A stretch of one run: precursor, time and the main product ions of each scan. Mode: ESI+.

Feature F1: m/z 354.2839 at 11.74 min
- Strong [50-100%]: 103.110, 175.066
- Medium [15-50%]: 337.318

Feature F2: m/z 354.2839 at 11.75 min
- Strong [50-100%]: 103.144, 175.159
- Medium [15-50%]: 337.403

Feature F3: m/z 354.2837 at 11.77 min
- Strong [50-100%]: 103.119, 175.103
- Medium [15-50%]: 337.306

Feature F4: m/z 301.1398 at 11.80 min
- Strong [50-100%]: 245.138
- Medium [15-50%]: 255.232, 269.184, 283.275
- Weak [0-15%]: 171.098, 189.062, 227.215, 229.292, 240.274, 241.179, 256.274, 257.131, 258.208, 271.183, 272.328, 273.321, 282.252, 285.303

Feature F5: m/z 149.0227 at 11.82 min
- Strong [50-100%]: 117.020, 121.029
- Medium [15-50%]: 93.076, 119.025
- Weak [0-15%]: 85.036, 122.069, 131.079, 131.973, 133.064, 135.148

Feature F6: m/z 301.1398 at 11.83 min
- Strong [50-100%]: 245.121
- Medium [15-50%]: 257.217, 269.084, 283.178
- Weak [0-15%]: 161.106, 171.090, 189.061, 201.094, 203.129, 217.156, 228.977, 241.188, 244.171, 265.314, 270.238, 271.198, 272.292, 273.261

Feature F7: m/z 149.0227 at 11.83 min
- Strong [50-100%]: 116.965, 121.134
- Medium [15-50%]: 119.081
- Weak [0-15%]: 85.015, 120.136, 131.068, 132.985

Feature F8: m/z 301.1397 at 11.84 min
- Strong [50-100%]: 245.138
- Medium [15-50%]: 269.131, 283.209
- Weak [0-15%]: 161.097, 171.085, 173.061, 187.220, 227.044, 241.222, 255.196, 256.208, 257.140, 259.269, 265.316, 270.234, 272.223, 273.232, 282.272

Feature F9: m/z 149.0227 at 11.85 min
- Strong [50-100%]: 116.973, 121.078
- Medium [15-50%]: 119.026
- Weak [0-15%]: 85.047, 102.908, 122.073, 128.986, 132.049, 133.086, 145.039

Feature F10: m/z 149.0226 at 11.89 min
- Strong [50-100%]: 116.955, 121.080
- Medium [15-50%]: 119.026, 131.168
- Weak [0-15%]: 85.100, 93.110, 105.133, 122.010, 129.122, 134.176, 144.926

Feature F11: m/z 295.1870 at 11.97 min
- Strong [50-100%]: 232.858, 277.242
- Medium [15-50%]: 183.035, 263.215
- Weak [0-15%]: 222.982, 233.895, 235.096, 238.280, 239.217, 245.263, 249.231, 250.982, 253.192, 262.312, 264.198, 265.011, 266.239, 267.141

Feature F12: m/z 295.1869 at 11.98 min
- Strong [50-100%]: 183.082, 232.928, 277.326
- Medium [15-50%]: 263.285
- Weak [0-15%]: 165.194, 219.113, 223.050, 233.908, 237.257, 239.235, 251.120, 253.298, 259.323, 264.172, 265.198, 267.299, 278.131, 279.228

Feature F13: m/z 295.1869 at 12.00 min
- Strong [50-100%]: 183.028, 232.857
- Medium [15-50%]: 263.272, 277.283
- Weak [0-15%]: 218.888, 223.114, 233.892, 237.151, 249.222, 251.146, 252.148, 259.218, 262.285, 264.147, 265.123, 266.177, 267.046, 278.233

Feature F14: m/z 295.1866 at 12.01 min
- Strong [50-100%]: 183.056, 232.905
- Medium [15-50%]: 277.258
- Weak [0-15%]: 147.185, 149.141, 211.185, 219.046, 223.112, 232.239, 233.972, 237.298, 250.875, 252.221, 262.743, 265.199, 266.119, 279.265

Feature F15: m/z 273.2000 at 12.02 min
- Strong [50-100%]: 143.043, 161.074
- Medium [15-50%]: 241.148
- Weak [0-15%]: 111.081, 129.068

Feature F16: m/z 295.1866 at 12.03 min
- Strong [50-100%]: 183.027, 232.857
- Medium [15-50%]: 277.275
- Weak [0-15%]: 165.118, 189.173, 202.830, 223.220, 225.071, 251.104, 253.243, 259.130, 264.260, 265.167, 280.230

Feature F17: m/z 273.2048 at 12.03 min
- Strong [50-100%]: 143.065, 161.081
- Medium [15-50%]: 241.150
- Weak [0-15%]: 111.054, 129.149, 227.205, 229.246, 255.140

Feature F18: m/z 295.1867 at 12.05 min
- Strong [50-100%]: 183.076, 232.898
- Medium [15-50%]: 277.264
- Weak [0-15%]: 219.091, 223.068, 231.264, 234.093, 237.252, 249.219, 250.256, 251.112, 259.100, 263.309, 265.234, 266.217, 267.233, 278.333, 280.241

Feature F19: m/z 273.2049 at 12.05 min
- Strong [50-100%]: 143.045, 161.083
- Medium [15-50%]: 241.164
- Weak [0-15%]: 111.083, 129.085, 227.123, 255.245

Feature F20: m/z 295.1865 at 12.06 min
- Strong [50-100%]: 183.035, 232.885
- Medium [15-50%]: 277.323
- Weak [0-15%]: 199.116, 223.027, 233.936, 237.250, 239.261, 249.083, 250.215, 250.981, 258.963, 263.327, 264.234, 265.157, 266.292, 267.130, 279.314

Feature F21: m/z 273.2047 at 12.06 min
- Strong [50-100%]: 143.044, 161.072
- Medium [15-50%]: 241.105
- Weak [0-15%]: 129.051, 255.304

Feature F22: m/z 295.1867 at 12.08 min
- Strong [50-100%]: 183.061, 232.921
- Medium [15-50%]: 263.286, 277.299
- Weak [0-15%]: 171.169, 219.005, 223.077, 233.939, 241.304, 245.236, 249.274, 251.204, 252.230, 254.241, 259.072, 264.186, 265.139, 267.149

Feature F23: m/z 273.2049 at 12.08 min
- Strong [50-100%]: 143.049, 161.093
- Medium [15-50%]: 241.167
- Weak [0-15%]: 111.059, 129.026

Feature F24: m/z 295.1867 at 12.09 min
- Strong [50-100%]: 183.070, 232.929
- Weak [0-15%]: 223.169, 233.898, 236.207, 238.261, 239.257, 251.147, 252.094, 253.277, 254.309, 264.317, 265.207, 266.271, 280.176, 281.135

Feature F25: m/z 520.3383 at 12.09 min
- Strong [50-100%]: 502.299, 502.908

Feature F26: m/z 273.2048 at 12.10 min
- Strong [50-100%]: 143.120, 161.089
- Medium [15-50%]: 241.165
- Weak [0-15%]: 111.137, 129.167, 229.161, 230.123, 263.978

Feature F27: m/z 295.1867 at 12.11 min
- Strong [50-100%]: 183.020, 232.904
- Medium [15-50%]: 263.323, 277.258
- Weak [0-15%]: 171.072, 221.238, 223.120, 233.910, 239.173, 250.284, 251.092, 252.188, 253.085, 259.280, 264.223, 265.113, 267.191, 279.048

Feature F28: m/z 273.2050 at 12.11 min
- Strong [50-100%]: 143.063, 161.015
- Medium [15-50%]: 241.162
- Weak [0-15%]: 111.051, 129.052, 228.079

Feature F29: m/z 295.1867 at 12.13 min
- Strong [50-100%]: 183.076, 232.878
- Medium [15-50%]: 277.279
- Weak [0-15%]: 163.152, 209.086, 211.183, 218.897, 223.121, 233.945, 237.196, 240.297, 252.248, 253.176, 263.320, 265.290, 278.242, 280.167, 293.306

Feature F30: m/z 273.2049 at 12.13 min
- Strong [50-100%]: 143.087, 161.127
- Medium [15-50%]: 241.194
- Weak [0-15%]: 111.139, 227.181, 228.269, 229.205, 230.252, 245.092

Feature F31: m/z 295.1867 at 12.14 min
- Strong [50-100%]: 183.072, 232.919
- Medium [15-50%]: 265.119, 277.316
- Weak [0-15%]: 218.963, 223.186, 234.090, 235.267, 238.302, 250.262, 251.118, 259.181, 263.290, 264.221, 266.215, 267.140, 268.011, 279.333

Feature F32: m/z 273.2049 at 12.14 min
- Strong [50-100%]: 143.082, 161.068
- Medium [15-50%]: 241.170
- Weak [0-15%]: 129.045, 215.107, 228.159, 229.108

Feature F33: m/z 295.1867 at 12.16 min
- Strong [50-100%]: 183.025, 232.874
- Medium [15-50%]: 277.288
- Weak [0-15%]: 193.167, 219.164, 223.001, 233.778, 234.838, 238.237, 249.270, 250.126, 250.955, 263.224, 264.310, 265.125, 267.077, 279.249, 280.268

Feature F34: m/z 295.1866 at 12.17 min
- Strong [50-100%]: 183.058, 232.893
- Medium [15-50%]: 277.286
- Weak [0-15%]: 219.010, 222.963, 233.850, 238.052, 251.117, 253.243, 254.263, 259.314, 262.289, 263.315, 264.266, 265.219, 267.183, 280.290

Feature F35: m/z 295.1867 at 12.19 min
- Strong [50-100%]: 232.857
- Medium [15-50%]: 183.036, 277.319
- Weak [0-15%]: 218.901, 223.074, 233.861, 237.057, 245.289, 249.132, 251.056, 252.090, 259.292, 263.295, 264.244, 265.123, 267.328, 279.229

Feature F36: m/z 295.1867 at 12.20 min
- Strong [50-100%]: 232.889
- Medium [15-50%]: 183.048, 277.265
- Weak [0-15%]: 219.036, 233.954, 237.115, 238.236, 249.298, 251.107, 253.205, 263.254, 264.145, 265.111

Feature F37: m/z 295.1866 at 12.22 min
- Strong [50-100%]: 232.887
- Medium [15-50%]: 183.082, 277.255
- Weak [0-15%]: 189.047, 193.164, 218.940, 233.887, 248.975, 250.156, 251.078, 252.280, 253.183, 254.245, 263.250, 264.142, 265.054, 266.109, 267.291

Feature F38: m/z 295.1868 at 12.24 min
- Strong [50-100%]: 232.956
- Medium [15-50%]: 183.110
- Weak [0-15%]: 218.961, 223.262, 233.986, 237.257, 251.125, 252.240, 263.254, 265.180, 267.163, 277.307, 280.263

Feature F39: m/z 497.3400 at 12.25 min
- Strong [50-100%]: 478.653, 479.578
- Weak [0-15%]: 185.177

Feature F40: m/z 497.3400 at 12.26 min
- Strong [50-100%]: 479.336
- Weak [0-15%]: 185.097, 258.219, 479.972

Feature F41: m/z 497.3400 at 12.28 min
- Strong [50-100%]: 479.417
- Weak [0-15%]: 185.089, 258.226

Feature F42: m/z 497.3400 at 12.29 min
- Strong [50-100%]: 184.063, 479.336
- Weak [0-15%]: 185.055, 480.087

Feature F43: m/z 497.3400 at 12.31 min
- Strong [50-100%]: 184.127, 479.403
- Weak [0-15%]: 185.089, 480.074

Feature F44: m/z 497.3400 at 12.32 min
- Strong [50-100%]: 184.133, 479.415
- Weak [0-15%]: 185.069

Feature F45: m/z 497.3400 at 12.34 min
- Strong [50-100%]: 478.582
- Medium [15-50%]: 184.071, 479.360

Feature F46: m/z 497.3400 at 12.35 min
- Strong [50-100%]: 478.672
- Weak [0-15%]: 185.152

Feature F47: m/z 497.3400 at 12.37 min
- Strong [50-100%]: 478.670
- Medium [15-50%]: 479.401
- Weak [0-15%]: 185.086

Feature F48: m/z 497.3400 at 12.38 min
- Strong [50-100%]: 478.686
- Medium [15-50%]: 479.434
- Weak [0-15%]: 185.089

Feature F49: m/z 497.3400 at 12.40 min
- Strong [50-100%]: 479.333
- Weak [0-15%]: 185.078, 258.173, 480.045

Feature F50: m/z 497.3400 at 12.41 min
- Strong [50-100%]: 478.695, 479.533
- Weak [0-15%]: 185.129

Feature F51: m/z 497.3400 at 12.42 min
- Strong [50-100%]: 478.577
- Medium [15-50%]: 184.070, 479.345
- Weak [0-15%]: 185.048

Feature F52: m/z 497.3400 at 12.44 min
- Strong [50-100%]: 478.651
- Medium [15-50%]: 184.231, 479.388
- Weak [0-15%]: 185.090

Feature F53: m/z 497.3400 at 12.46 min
- Strong [50-100%]: 184.105, 479.382
- Weak [0-15%]: 185.086, 480.075

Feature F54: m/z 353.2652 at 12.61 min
- Strong [50-100%]: 293.101, 308.963, 311.185, 320.350, 323.065, 325.240
- Medium [15-50%]: 280.329, 289.125, 296.300, 297.261, 310.039, 321.088, 326.152, 334.405, 338.361, 339.175
- Weak [0-15%]: 224.197, 317.184

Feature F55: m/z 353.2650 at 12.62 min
- Strong [50-100%]: 293.122, 307.315, 320.277, 321.311, 322.966, 325.070, 335.376
- Medium [15-50%]: 297.350, 308.288, 309.184, 311.163, 323.929, 336.344
- Weak [0-15%]: 188.074, 281.129, 282.277, 333.211, 340.892

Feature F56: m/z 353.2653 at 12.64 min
- Strong [50-100%]: 292.905, 321.361, 323.094, 324.956
- Medium [15-50%]: 281.225, 295.336, 306.714, 307.347, 309.149, 310.136, 311.256
- Weak [0-15%]: 223.130, 231.252, 275.343, 283.330, 297.277, 322.264, 330.786

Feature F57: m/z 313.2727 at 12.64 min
- Strong [50-100%]: 257.322
- Medium [15-50%]: 95.114, 109.127, 239.286, 281.310
- Weak [0-15%]: 97.128, 103.100, 111.150, 125.160, 137.173, 151.165, 165.184, 173.218, 187.231, 201.223, 221.253, 269.217, 284.945

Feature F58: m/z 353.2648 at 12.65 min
- Strong [50-100%]: 293.076, 295.343
- Medium [15-50%]: 264.164, 281.254, 290.957, 294.117, 296.367, 306.326, 307.197, 308.257, 309.155, 310.336, 311.181, 321.299, 322.357, 323.138, 325.182, 334.656

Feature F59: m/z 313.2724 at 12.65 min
- Strong [50-100%]: 257.289
- Medium [15-50%]: 95.108, 109.133, 123.129, 239.251, 281.273
- Weak [0-15%]: 111.144, 117.083, 125.137, 135.159, 137.145, 139.161, 151.183, 165.159, 173.194, 221.257, 263.265

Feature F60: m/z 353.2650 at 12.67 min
- Strong [50-100%]: 293.151, 323.188
- Medium [15-50%]: 309.347, 311.220, 320.390, 325.163, 326.340, 334.656, 335.406, 336.353
- Weak [0-15%]: 180.094, 187.226, 203.036, 265.271, 281.290, 291.011, 310.260, 339.076

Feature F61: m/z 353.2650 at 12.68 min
- Strong [50-100%]: 293.044, 320.296, 323.045, 325.188, 335.406
- Medium [15-50%]: 281.258, 294.137, 297.198, 306.322, 308.329, 309.249, 311.050, 336.351, 353.270
- Weak [0-15%]: 252.206, 263.316, 264.221, 351.332

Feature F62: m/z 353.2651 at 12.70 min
- Strong [50-100%]: 293.145, 322.894, 335.288
- Medium [15-50%]: 306.374, 307.351, 308.323, 309.138, 311.204, 324.836, 336.327
- Weak [0-15%]: 227.093, 268.332, 278.206, 310.028, 318.753, 337.255, 338.191, 341.120

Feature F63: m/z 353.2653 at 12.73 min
- Strong [50-100%]: 293.063, 306.343, 307.330, 309.071, 321.399, 322.970, 325.176, 335.317
- Medium [15-50%]: 281.123, 297.288, 301.821, 310.228, 311.238, 338.403
- Weak [0-15%]: 212.975, 279.047, 322.265, 339.369

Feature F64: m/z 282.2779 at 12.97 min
- Strong [50-100%]: 265.327
- Weak [0-15%]: 114.150, 121.159, 128.169, 135.178, 137.178, 139.107, 149.133, 151.174, 163.157, 165.214, 170.171, 177.198, 184.218, 191.174, 198.203, 212.248, 226.251

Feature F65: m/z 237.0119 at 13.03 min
- Strong [50-100%]: 192.989, 208.987
- Medium [15-50%]: 204.934, 207.009
- Weak [0-15%]: 165.195, 177.023, 179.021, 193.997, 195.044, 208.150, 209.981, 219.180, 222.963

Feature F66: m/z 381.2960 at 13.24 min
- Strong [50-100%]: 335.352, 336.408, 349.350, 363.435
- Medium [15-50%]: 210.226, 269.113, 279.348, 291.192, 307.311, 308.255, 321.212, 325.304, 350.690, 353.317, 372.461
- Weak [0-15%]: 293.204, 337.399, 348.364

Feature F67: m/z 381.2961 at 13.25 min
- Strong [50-100%]: 335.367, 336.326, 349.339, 363.385
- Medium [15-50%]: 210.138, 235.107, 269.108, 279.325, 293.211, 321.079, 322.033, 325.284, 337.330, 350.892, 353.384, 362.423, 367.251
- Weak [0-15%]: 307.381

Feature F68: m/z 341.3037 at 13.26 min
- Strong [50-100%]: 109.150, 123.156, 267.313
- Medium [15-50%]: 125.137, 137.165, 151.145, 165.192, 215.228
- Weak [0-15%]: 103.135, 139.162, 149.104, 179.179, 187.177, 193.175, 201.254, 229.253, 309.352, 323.403

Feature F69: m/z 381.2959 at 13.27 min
- Strong [50-100%]: 335.411, 349.288, 363.378, 372.086
- Medium [15-50%]: 210.150, 269.229, 283.206, 301.375, 319.238, 320.256, 322.337, 350.258, 352.343, 362.680, 364.060, 372.871
- Weak [0-15%]: 275.272, 323.360

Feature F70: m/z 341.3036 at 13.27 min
- Strong [50-100%]: 109.143, 111.148, 123.119, 137.167
- Medium [15-50%]: 125.148, 151.153, 165.171, 187.173, 201.194
- Weak [0-15%]: 103.118, 121.132, 135.166, 153.118, 173.206, 179.187, 286.044, 309.309, 323.394

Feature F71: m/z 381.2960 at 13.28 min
- Strong [50-100%]: 335.392, 336.340, 349.342, 363.326
- Medium [15-50%]: 269.263, 278.188, 288.286, 293.285, 299.367, 320.324, 321.225, 323.225, 325.201, 345.345, 351.146, 353.335, 365.241
- Weak [0-15%]: 241.217

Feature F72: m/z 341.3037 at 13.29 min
- Strong [50-100%]: 109.134
- Medium [15-50%]: 137.150, 151.176, 215.227
- Weak [0-15%]: 121.160, 139.143, 145.179, 153.104, 165.185, 167.188, 173.168, 179.220, 191.240, 193.226, 201.222, 229.248, 295.228, 323.297

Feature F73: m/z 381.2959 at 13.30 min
- Strong [50-100%]: 335.373, 349.071, 363.244
- Medium [15-50%]: 258.871, 269.146, 281.024, 283.281, 285.020, 295.368, 305.787, 321.179, 336.355, 337.278, 347.235, 349.739, 372.742
- Weak [0-15%]: 328.149, 339.275

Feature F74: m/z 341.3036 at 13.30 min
- Strong [50-100%]: 109.137, 123.151, 137.154, 267.337
- Medium [15-50%]: 125.161, 165.165, 193.192, 201.147, 215.223
- Weak [0-15%]: 135.110, 145.149, 149.159, 159.204, 179.182, 187.158, 295.274, 309.336, 323.239

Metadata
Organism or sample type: Homo sapiens
MS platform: LTQ Orbitrap Velos (Thermo Scientific)
Sample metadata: material: maternal plasma
Dataset: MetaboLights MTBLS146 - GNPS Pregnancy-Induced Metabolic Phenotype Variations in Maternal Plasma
